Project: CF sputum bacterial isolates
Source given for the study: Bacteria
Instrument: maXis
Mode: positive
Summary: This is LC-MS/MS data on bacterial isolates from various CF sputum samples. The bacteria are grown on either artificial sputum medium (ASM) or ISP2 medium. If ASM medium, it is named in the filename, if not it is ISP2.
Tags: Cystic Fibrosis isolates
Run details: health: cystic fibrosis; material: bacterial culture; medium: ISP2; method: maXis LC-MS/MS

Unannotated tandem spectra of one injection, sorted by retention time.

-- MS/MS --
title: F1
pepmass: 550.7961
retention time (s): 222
m/z,Relative
230.1118,999
365.2121,272
245.1242,260
235.1408,247
213.0838,235
263.1388,234
136.0754,189
337.2229,183
133.0567,179
183.1424,158
155.0798,152
360.1866,146
231.1168,129
366.2132,125

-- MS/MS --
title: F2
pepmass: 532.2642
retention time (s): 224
m/z,Relative
229.1533,999
245.1238,241
120.0811,225
156.0822,217
155.0800,209
396.2083,170
501.6801,164
427.6937,162
468.2601,162
201.1247,154
363.1606,154
424.2007,154
432.1846,154
468.2352,151

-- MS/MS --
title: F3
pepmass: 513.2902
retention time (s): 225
m/z,Relative
245.1110,999
171.1502,294
455.2624,216
427.2745,197
120.0788,166
227.1015,126
342.1768,124
217.1353,108
472.2959,91
229.1522,88
246.1181,85
428.2754,82
181.0938,80
212.0955,78

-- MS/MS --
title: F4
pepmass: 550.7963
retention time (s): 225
m/z,Relative
230.1113,999
365.2152,593
337.2250,406
136.0749,277
235.1431,259
245.1270,247
252.1325,202
213.0874,199
399.1950,196
217.1317,195
120.0788,162
263.1380,142
366.2249,136
127.0890,124

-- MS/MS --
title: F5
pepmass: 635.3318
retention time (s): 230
m/z,Relative
229.1534,999
112.0748,289
230.1556,270
232.1196,180
343.1648,180
372.1616,172
371.1512,160
231.1496,125
287.1366,122
599.2720,122
376.2203,119
325.1504,114
230.1116,111
377.2266,110

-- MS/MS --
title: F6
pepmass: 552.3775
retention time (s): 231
m/z,Relative
229.1532,999
211.1407,457
183.1478,236
231.1146,176
510.1527,155
133.0640,153
230.1060,153
155.0785,132
235.1416,130
204.0716,123
354.1776,121
229.1053,119
204.0517,117
287.1441,115

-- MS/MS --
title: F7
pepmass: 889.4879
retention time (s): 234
m/z,Relative
383.2285,999
627.3524,311
384.2263,237
399.1961,216
286.1743,169
274.0720,158
229.1594,153
609.3287,150
655.6730,150
337.7796,137
383.1832,132
428.2084,129
245.1311,124
263.1419,124

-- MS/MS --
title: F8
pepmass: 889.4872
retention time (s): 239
m/z,Relative
383.2273,999
229.1529,480
384.2314,380
628.3510,283
245.1248,269
218.1406,201
627.3516,158
399.2029,149
508.2590,144
889.4758,139
289.1766,137
646.3058,130
400.2163,125
385.2143,123

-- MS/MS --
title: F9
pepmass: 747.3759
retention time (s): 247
m/z,Relative
261.1217,999
233.1288,747
376.1891,363
279.1284,218
234.1298,210
262.1262,206
377.1865,166
374.1988,157
469.2425,134
215.1362,125
413.1445,117
200.1388,114
429.1307,104
261.0184,98

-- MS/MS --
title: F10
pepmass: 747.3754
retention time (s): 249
m/z,Relative
233.1271,999
261.1260,366
377.1886,246
279.1423,229
164.0668,217
372.2021,194
469.2385,184
441.2557,158
609.3437,158
374.2121,155
302.1574,143
195.1480,136
346.2280,129
660.0858,124

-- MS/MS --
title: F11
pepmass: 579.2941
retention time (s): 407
m/z,Relative
301.1399,999
302.1392,353
255.2319,113
430.2770,104
245.0878,96
355.2343,87
100.9897,86
452.2041,86
441.8933,78
573.1633,76
342.3166,75
297.2479,71
156.9841,69
531.1317,64

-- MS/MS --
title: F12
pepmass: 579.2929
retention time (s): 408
m/z,Relative
301.1388,999
303.1384,212
278.8269,199
302.1406,184
330.3567,172
130.0862,166
252.8193,144
445.2142,129
299.2326,111
437.9257,108
560.1076,108
274.8923,103
283.2278,101
534.1188,101

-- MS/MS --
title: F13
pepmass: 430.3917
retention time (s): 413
m/z,Relative
311.2937,999
312.2966,190
313.2922,171
186.9374,126
268.8618,126
136.9298,123
97.0378,114
142.0757,109
323.2203,107
177.0169,104
183.1202,104
332.8739,104
349.9458,104
419.1732,104

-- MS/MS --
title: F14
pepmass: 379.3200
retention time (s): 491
m/z,Relative
295.1918,999
331.2149,864
313.2017,627
314.2081,335
296.1966,170
166.0574,137
349.2189,118
299.1850,116
137.0667,114
294.0514,112
110.9744,105
145.0138,105
297.2289,105
377.2657,95

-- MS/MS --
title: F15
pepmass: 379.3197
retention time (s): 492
m/z,Relative
295.1949,999
313.2046,886
331.2147,653
243.0810,153
135.0833,142
279.0504,140
341.1775,134
193.0786,121
296.1963,121
157.0642,118
289.0726,118
341.2436,118
298.2265,115
246.9818,107

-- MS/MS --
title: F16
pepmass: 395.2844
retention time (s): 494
m/z,Relative
377.2724,999
395.2825,988
116.9742,163
393.2628,163
174.9892,150
378.2762,142
181.0461,133
176.9854,131
331.2081,131
137.1040,122
332.2289,109
227.0890,107
154.9921,101
128.9955,99

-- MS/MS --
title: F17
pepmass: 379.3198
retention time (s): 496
m/z,Relative
295.1926,999
313.2024,972
331.2131,865
332.2227,165
314.2075,123
212.0145,95
137.0968,91
183.0987,86
161.0165,82
303.1711,82
289.2138,76
179.1108,74
222.9745,73
237.2153,73

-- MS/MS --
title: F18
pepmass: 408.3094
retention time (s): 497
m/z,Relative
250.1774,999
221.1749,469
178.1210,438
136.0712,432
164.0994,385
179.1281,374
206.1494,314
251.1810,256
192.1328,248
333.2494,235
108.0411,219
150.0823,216
252.1898,211
151.0941,190

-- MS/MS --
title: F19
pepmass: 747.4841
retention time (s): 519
m/z,Relative
385.2316,999
386.2336,347
386.1955,105
184.0739,102
166.0858,100
551.5147,96
607.6278,94
149.1310,87
388.2384,85
287.1280,82
265.2548,80
415.1852,80
607.5494,78
413.2585,77

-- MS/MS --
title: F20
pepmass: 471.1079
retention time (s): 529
m/z,Relative
172.1143,999
116.0522,591
128.1416,213
173.1182,175
118.0484,162
174.1133,127
377.2813,98
412.3005,96
112.0224,82
136.9247,81
200.0181,75
288.0311,75
194.9455,74
428.2911,74

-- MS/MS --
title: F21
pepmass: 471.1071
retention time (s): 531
m/z,Relative
172.1144,999
116.0516,575
395.2997,151
128.1412,148
173.1212,139
174.1114,121
123.0766,108
441.3204,105
167.8870,94
412.3120,92
177.1016,87
284.0051,79
118.0455,74
238.8508,74

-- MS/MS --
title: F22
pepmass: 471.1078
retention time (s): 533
m/z,Relative
172.1149,999
116.0513,469
128.1427,239
471.1055,130
283.1645,98
204.0887,97
462.2270,97
388.2689,95
173.1233,93
219.2041,86
288.0301,86
117.0515,82
118.0477,81
446.3105,81

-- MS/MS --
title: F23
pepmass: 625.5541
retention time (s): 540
m/z,Relative
115.0848,999
383.3256,614
365.3129,514
366.3005,338
355.0637,320
357.3072,299
133.0952,236
237.2239,207
347.2971,205
116.0689,194
351.2903,189
384.3276,173
369.3111,160
625.5491,157

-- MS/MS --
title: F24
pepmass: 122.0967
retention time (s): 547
m/z,Relative
106.0649,999
107.0717,697
122.0975,299
108.0740,211
93.0531,114
47.0078,104
92.0522,102
104.0483,79
120.0811,77
108.9741,47
107.1314,39

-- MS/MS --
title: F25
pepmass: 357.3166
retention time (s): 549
m/z,Relative
357.3117,999
189.1469,591
207.1616,567
125.0975,378
121.0642,349
198.1534,337
216.1674,331
167.1026,325
267.0884,319
137.0903,296
278.1742,284
324.2234,284
209.1839,278
170.1552,272

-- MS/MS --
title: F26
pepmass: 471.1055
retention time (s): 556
m/z,Relative
172.1148,999
116.0513,302
469.3889,204
308.7938,148
327.0259,143
172.8847,140
128.1476,134
163.9042,126
268.0153,126
394.2849,126
310.0742,120
232.9377,118
350.1662,118
381.7916,118

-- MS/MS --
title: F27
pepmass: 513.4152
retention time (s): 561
m/z,Relative
513.4085,999
158.9687,174
197.0277,159
156.0161,156
204.1113,148
135.0783,145
237.1202,142
238.9736,136
367.2539,119
285.2901,113
170.0119,110
371.7460,107
271.1526,101
242.0054,98

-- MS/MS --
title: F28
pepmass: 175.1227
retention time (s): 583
m/z,Relative
159.0907,999
160.0985,741
175.1200,358
145.0751,310
131.0741,303
161.0983,220
158.0885,194
132.0834,124
107.0767,120
148.9754,113
147.0951,111
91.0577,109
133.0727,109
146.0971,107

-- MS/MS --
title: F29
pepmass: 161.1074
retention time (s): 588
m/z,Relative
145.0750,999
146.0848,595
131.0595,393
161.1056,367
147.0873,285
121.0887,282
148.1099,270
118.0640,213
159.0944,182
104.0512,174
133.0703,159
107.0727,151
117.0594,148
142.0618,148

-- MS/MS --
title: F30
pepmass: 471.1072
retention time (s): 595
m/z,Relative
172.1147,999
117.0549,362
116.0520,294
304.0071,174
197.9731,154
128.1499,146
121.1021,143
286.0267,137
299.1408,137
318.1355,137
276.8091,134
336.7834,134
325.8152,131
159.1197,126

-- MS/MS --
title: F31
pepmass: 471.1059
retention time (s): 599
m/z,Relative
172.1125,999
116.0508,392
289.1289,124
389.2135,121
128.1416,119
237.2212,119
210.0698,112
439.3584,109
252.8698,105
365.8030,102
222.0042,97
469.3150,97
173.1194,95
468.4560,95

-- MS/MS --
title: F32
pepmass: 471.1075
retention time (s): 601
m/z,Relative
172.1131,999
471.1051,410
469.3243,286
173.1118,231
123.1096,157
332.9574,157
469.3882,154
160.1168,149
144.0071,143
330.1689,140
128.1405,138
286.0312,138
184.8900,132
116.0500,129

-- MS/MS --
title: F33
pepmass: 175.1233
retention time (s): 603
m/z,Relative
160.0989,999
145.0765,575
159.0898,564
175.1206,527
146.0835,344
158.0957,297
161.1016,255
132.0675,202
118.0643,179
143.0621,134
141.0726,126
173.1066,119
146.0566,115
135.0901,109

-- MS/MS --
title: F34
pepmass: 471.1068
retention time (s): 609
m/z,Relative
172.1141,999
116.0514,414
173.1174,234
129.9845,208
373.1977,155
163.1462,150
128.1476,137
386.1680,137
173.0808,132
244.1361,127
362.2182,127
298.2433,125
336.7997,122
288.0292,119

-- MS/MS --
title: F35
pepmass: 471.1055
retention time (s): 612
m/z,Relative
172.1137,999
116.0525,655
173.1186,335
184.8834,178
122.0969,110
385.1798,110
284.0224,108
190.0889,103
329.1656,99
469.3362,99
396.1549,97
128.1476,95
156.1307,95
207.0289,95

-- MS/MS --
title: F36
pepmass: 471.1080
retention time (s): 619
m/z,Relative
172.1128,999
116.0521,395
268.0098,170
189.0268,107
129.9841,99
118.0454,97
163.0670,97
173.1190,95
291.7830,95
117.0538,93
211.1233,93
454.4221,93
468.5421,93
181.9459,90

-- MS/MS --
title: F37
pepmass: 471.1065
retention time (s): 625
m/z,Relative
116.0508,999
172.1142,702
128.1404,455
453.3669,173
173.1146,167
189.0642,167
218.0570,153
174.1101,147
252.8697,147
184.8908,144
118.0457,135
471.1070,135
200.8716,132
418.3507,130

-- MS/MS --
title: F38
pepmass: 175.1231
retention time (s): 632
m/z,Relative
159.0906,999
160.0997,999
175.1208,818
145.0742,776
146.0950,284
119.0612,258
148.1094,227
131.0773,207
118.0665,194
131.0574,183
158.0939,174
147.0928,172
130.0669,165
122.9840,119

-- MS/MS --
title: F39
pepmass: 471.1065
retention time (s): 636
m/z,Relative
172.1129,999
116.0527,753
173.1186,342
469.3189,202
174.1081,189
128.1409,149
117.0566,134
158.9692,125
298.9962,123
308.7973,121
217.9990,112
259.1138,110
471.1054,110
148.0837,108

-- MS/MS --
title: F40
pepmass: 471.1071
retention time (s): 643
m/z,Relative
172.1129,999
116.0527,568
173.1152,179
129.9850,165
471.1010,145
118.0562,135
171.1156,126
115.9586,121
117.0582,121
190.1294,116
234.0369,111
297.0620,111
391.2799,111
158.9961,109

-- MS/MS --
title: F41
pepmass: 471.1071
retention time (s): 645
m/z,Relative
172.1141,999
116.0522,514
128.1442,139
158.9565,123
260.1487,100
268.0314,100
252.9812,90
326.0842,90
280.8671,87
286.0337,81
132.9856,80
139.0531,80
183.9936,78
288.0217,78

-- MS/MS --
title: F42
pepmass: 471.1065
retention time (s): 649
m/z,Relative
172.1171,999
116.0536,612
173.1172,315
128.1408,238
268.0328,188
129.9932,156
336.8177,141
426.1599,129
208.0770,126
223.1275,126
469.2650,124
339.0369,119
296.2493,117
288.0231,114

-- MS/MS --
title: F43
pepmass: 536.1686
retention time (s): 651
m/z,Relative
281.0514,999
299.0623,804
149.0454,614
147.0655,351
359.0275,278
221.0826,274
415.0359,229
326.9650,214
283.0512,193
301.0594,171
282.0514,169
343.0020,169
327.9670,165
341.0170,160

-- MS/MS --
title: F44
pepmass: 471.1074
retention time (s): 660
m/z,Relative
172.1146,999
116.0538,913
173.1202,280
117.0521,220
286.0341,189
471.1070,158
208.0754,120
270.9741,117
128.1413,113
252.8018,110
291.7916,108
285.0231,105
162.0234,101
345.2313,101

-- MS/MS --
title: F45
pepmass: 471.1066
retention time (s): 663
m/z,Relative
172.1148,999
116.0538,373
173.1177,154
117.0537,144
345.1382,129
151.1050,126
227.0924,118
231.0023,116
277.2859,111
118.0468,109
184.8823,107
319.2043,107
432.2275,105
283.2625,103

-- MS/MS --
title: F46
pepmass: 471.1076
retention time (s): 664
m/z,Relative
172.1142,999
116.0516,365
173.1198,252
129.9901,228
175.0398,200
128.1424,173
295.1516,167
184.8856,156
330.1676,145
117.0510,140
218.0827,140
173.0248,137
286.0251,121
383.1544,118

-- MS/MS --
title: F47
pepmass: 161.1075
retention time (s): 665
m/z,Relative
145.0751,999
146.0828,960
161.1051,547
117.0554,199
119.0580,196
134.0950,186
131.0610,151
120.0792,136
130.0616,128
132.0737,123
118.0616,117
132.0645,99
144.0794,84
104.0494,80

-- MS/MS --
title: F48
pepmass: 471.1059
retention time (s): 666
m/z,Relative
172.1109,999
128.1447,373
116.0509,344
173.1194,260
123.0806,158
424.2446,134
385.1688,132
158.9677,129
114.0008,126
196.1071,124
285.0226,121
245.1958,118
288.8005,115
129.9929,113

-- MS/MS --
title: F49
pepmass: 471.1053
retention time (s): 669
m/z,Relative
172.1147,999
116.0535,490
471.1040,213
117.0542,136
129.9916,132
128.1425,116
281.9221,116
321.3224,113
257.1491,111
174.1096,109
301.1362,106
272.8103,102
173.1167,95
385.1886,92

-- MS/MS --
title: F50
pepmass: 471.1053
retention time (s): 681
m/z,Relative
172.1148,999
116.0529,433
471.1096,111
469.3217,104
335.1292,102
174.1165,97
395.1592,97
165.9274,95
385.1732,92
197.9707,90
319.3683,90
117.0521,84
173.1219,84
219.0550,84

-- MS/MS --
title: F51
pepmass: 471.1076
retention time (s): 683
m/z,Relative
172.1151,999
116.0517,362
286.0381,232
117.0555,178
128.1433,152
98.0754,118
471.1097,114
132.9883,111
173.1203,95
287.0411,93
174.1243,89
172.9819,86
351.1876,84
288.0292,80

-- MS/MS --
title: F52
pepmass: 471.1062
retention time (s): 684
m/z,Relative
172.1144,999
116.0531,439
173.1162,225
269.0272,152
183.0787,130
117.0524,121
126.0654,116
128.1428,114
257.9002,114
156.1367,107
207.1046,107
175.0604,104
286.0456,104
118.0573,102

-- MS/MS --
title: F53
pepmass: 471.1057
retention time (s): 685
m/z,Relative
116.0521,999
172.1141,768
173.1135,509
128.1424,208
184.8986,155
117.0592,149
118.0458,149
129.1492,146
469.3705,146
53.9721,138
352.1191,129
129.9891,127
268.0153,121
286.0323,121

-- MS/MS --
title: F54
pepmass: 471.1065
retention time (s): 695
m/z,Relative
172.1136,999
116.0532,620
173.1165,265
197.9808,118
286.0230,118
261.1017,101
334.0468,99
129.1533,96
129.9864,96
118.0519,94
210.0497,94
457.2502,94
397.2195,92
128.1428,90

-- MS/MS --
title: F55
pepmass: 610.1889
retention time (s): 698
m/z,Relative
355.0692,999
221.0823,379
356.0678,362
149.0439,324
281.0472,307
299.0603,307
266.9981,220
357.0659,197
285.0091,188
400.9838,164
415.0372,155
239.0928,151
418.9938,122
167.0540,120

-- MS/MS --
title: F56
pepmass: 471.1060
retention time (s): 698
m/z,Relative
172.1134,999
116.0516,690
128.1410,199
184.8848,162
129.9866,154
385.1860,131
208.0802,127
107.9717,112
280.8035,110
334.8111,108
210.0789,102
209.0970,98
289.8062,96
218.0603,93

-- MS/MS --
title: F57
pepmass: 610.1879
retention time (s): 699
m/z,Relative
355.0700,999
356.0705,361
299.0629,360
266.9963,266
221.0835,245
149.0450,235
281.0492,221
357.0683,219
239.0947,210
285.0101,209
400.9885,178
286.0115,155
147.0656,137
419.0019,122

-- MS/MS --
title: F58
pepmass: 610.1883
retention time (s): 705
m/z,Relative
355.0719,999
221.0845,677
239.0955,429
149.0447,409
281.0523,400
356.0704,309
267.0004,291
285.0111,264
400.9882,202
147.0659,179
299.0619,178
286.0114,165
419.0013,142
344.9762,137

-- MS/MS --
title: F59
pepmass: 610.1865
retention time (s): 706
m/z,Relative
355.0697,999
221.0844,465
281.0523,371
357.0697,345
299.0576,283
239.0935,271
147.0644,232
418.9944,219
149.0452,215
285.0066,206
356.0698,178
266.9991,166
400.9829,142
286.0102,137

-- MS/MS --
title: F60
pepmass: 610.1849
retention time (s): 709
m/z,Relative
355.0704,999
221.0836,517
356.0732,351
357.0663,346
239.0960,318
285.0076,293
415.0349,268
281.0511,232
400.9864,227
418.9983,188
267.0031,176
299.0615,153
147.0651,144
268.0027,137

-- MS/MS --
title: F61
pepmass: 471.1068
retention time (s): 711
m/z,Relative
172.1162,999
116.0515,275
173.1152,208
193.0491,149
286.0318,140
218.1116,138
117.0554,120
427.1953,120
385.1780,116
128.1439,114
118.0464,111
468.4469,107
176.0062,101
158.9674,96

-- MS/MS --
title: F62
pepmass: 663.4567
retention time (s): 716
m/z,Relative
495.2671,999
551.3282,826
552.3296,548
496.2748,517
607.3915,288
608.3906,229
661.5201,194
609.3990,181
439.2039,169
226.9516,165
440.2087,165
553.3448,111
301.1368,108
137.1326,106

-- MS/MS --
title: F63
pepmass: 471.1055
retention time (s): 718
m/z,Relative
172.1146,999
116.0533,570
471.1060,260
128.1419,240
469.2777,200
288.0305,191
173.1200,163
213.1351,163
94.0255,130
286.0306,128
319.1875,128
208.0738,114
304.9765,108
113.9445,101

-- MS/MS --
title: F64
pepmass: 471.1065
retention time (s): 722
m/z,Relative
116.0533,999
172.1168,980
471.1059,175
173.1191,163
286.0370,140
129.1523,127
122.0977,120
234.0362,117
353.2343,108
118.0481,99
161.1213,97
128.1439,94
270.0263,92
425.2865,92

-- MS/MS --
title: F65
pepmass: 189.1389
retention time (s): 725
m/z,Relative
173.1063,999
174.1143,718
159.0908,625
171.0907,476
160.1056,431
189.1371,306
172.1036,289
146.0902,247
146.0841,222
131.0739,219
115.0539,217
132.0814,217
157.0802,214
145.0795,192

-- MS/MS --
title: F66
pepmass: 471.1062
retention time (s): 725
m/z,Relative
172.1134,999
116.0531,469
132.9858,303
173.1250,283
469.3623,221
174.1108,199
156.9920,176
90.9763,166
172.2239,163
318.7957,163
123.1012,160
317.7987,153
129.9846,146
197.9760,146

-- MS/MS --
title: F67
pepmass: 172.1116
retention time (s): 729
m/z,Relative
159.0922,999
160.0999,552
156.0805,541
157.0881,366
145.0739,301
155.0585,288
170.0937,275
172.1108,268
116.0617,212
115.0525,203
154.0691,201
158.0951,188
142.0626,177
144.0743,170

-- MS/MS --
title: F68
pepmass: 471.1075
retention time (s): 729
m/z,Relative
172.1160,999
116.0529,512
173.1172,189
129.9848,175
286.0423,136
128.1439,108
288.0356,101
282.9494,94
469.3814,86
133.0851,84
172.0082,83
226.9438,83
287.0388,83
468.3915,81

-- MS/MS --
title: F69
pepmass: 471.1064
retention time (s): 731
m/z,Relative
172.1158,999
116.0521,471
471.1045,226
78.0295,156
172.1622,143
286.0927,139
131.0692,136
184.8916,126
239.0865,117
371.1782,117
381.3201,112
118.0487,109
220.0902,109
451.3536,109

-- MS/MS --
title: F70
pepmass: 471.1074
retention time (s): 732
m/z,Relative
172.1153,999
116.0529,420
318.7974,146
128.1439,100
129.9869,90
387.2148,83
469.2485,82
174.9736,80
286.0395,78
117.0521,75
228.1528,75
165.0658,73
118.0530,71
174.1144,71

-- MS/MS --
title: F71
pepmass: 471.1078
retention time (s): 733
m/z,Relative
172.1152,999
116.0522,514
471.1050,158
288.0404,150
128.1470,145
162.9949,140
197.9714,135
174.1167,132
451.3494,130
261.1008,125
208.0761,122
289.0370,122
132.9842,119
287.0489,117

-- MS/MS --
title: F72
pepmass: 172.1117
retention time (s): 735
m/z,Relative
160.1008,999
159.0934,938
158.0941,928
157.0882,800
155.0607,523
145.0769,479
146.0846,435
170.1008,425
142.0659,338
156.0797,331
115.0531,287
172.1141,246
118.0636,203
128.0623,203

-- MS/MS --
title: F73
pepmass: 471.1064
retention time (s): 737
m/z,Relative
172.1150,999
116.0528,524
132.9934,157
337.8081,141
401.2617,138
151.1522,132
284.0243,132
425.2291,132
175.1473,130
128.1444,127
118.0487,121
317.2086,121
471.1094,121
327.1754,119

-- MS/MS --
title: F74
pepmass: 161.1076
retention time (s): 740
m/z,Relative
146.0847,999
145.0765,876
131.0598,708
161.1057,596
147.0845,258
144.0837,248
159.0918,199
147.1025,184
130.0675,180
132.0703,170
107.0726,149
104.0495,143
135.1049,107
117.0535,102

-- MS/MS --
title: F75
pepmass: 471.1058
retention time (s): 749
m/z,Relative
172.1143,999
116.0525,501
286.0289,253
173.1147,211
181.0553,118
249.1477,93
114.0764,91
455.2323,91
117.0479,89
132.9911,89
135.0009,89
322.0585,89
164.0070,86
184.8862,86

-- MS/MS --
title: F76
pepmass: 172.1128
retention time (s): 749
m/z,Relative
159.0922,999
160.0985,935
156.0793,776
145.0759,671
172.1128,561
157.0880,456
158.0943,415
155.0605,341
129.0649,328
115.0519,312
144.0853,271
141.0570,251
143.0767,248
116.0637,246

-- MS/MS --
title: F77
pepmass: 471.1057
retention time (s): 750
m/z,Relative
172.1164,999
116.0528,606
173.1194,256
286.0322,150
200.0605,135
128.1420,123
317.0917,117
268.0182,108
317.1696,108
186.9553,105
429.1877,105
424.3191,103
255.2179,101
100.0951,99

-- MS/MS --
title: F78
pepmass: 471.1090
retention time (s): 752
m/z,Relative
116.0523,999
172.1159,732
174.1132,162
173.1185,160
226.9600,141
181.0831,132
288.0472,115
200.0602,113
254.9321,107
218.0620,105
171.8622,100
204.0819,100
128.1445,98
237.1224,98

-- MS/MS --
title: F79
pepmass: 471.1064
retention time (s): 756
m/z,Relative
172.1160,999
116.0523,935
129.9831,235
272.7884,182
284.0242,145
173.1207,140
117.0568,137
218.0737,137
106.9006,134
129.1477,134
469.4725,134
174.1128,131
189.0250,131
128.1397,129

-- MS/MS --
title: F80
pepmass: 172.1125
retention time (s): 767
m/z,Relative
159.0928,999
155.0604,559
160.0994,551
156.0803,487
158.0975,408
145.0764,302
157.0878,277
129.0694,252
116.0617,235
115.0514,198
117.0573,190
143.0739,180
133.0927,178
154.0681,129

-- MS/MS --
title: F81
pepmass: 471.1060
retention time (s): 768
m/z,Relative
172.1144,999
116.0532,782
128.1458,254
118.0499,249
117.0552,238
173.1143,176
200.9595,160
220.9313,144
193.1400,141
293.0977,135
418.4390,135
269.0688,130
158.9619,125
300.2709,119

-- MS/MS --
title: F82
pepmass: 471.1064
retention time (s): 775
m/z,Relative
172.1149,999
116.0535,393
173.1212,286
288.0275,178
337.0154,149
118.0465,137
270.3108,121
117.0523,117
203.9086,117
226.9588,110
441.2448,110
463.1636,107
128.1395,105
96.9211,98

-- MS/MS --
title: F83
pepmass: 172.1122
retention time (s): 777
m/z,Relative
159.0930,999
145.0760,590
115.0530,557
160.0986,415
158.0953,391
157.0899,355
156.0811,311
172.1099,263
102.0463,215
170.0956,207
129.0682,183
121.0799,120
132.0818,120
168.0811,118
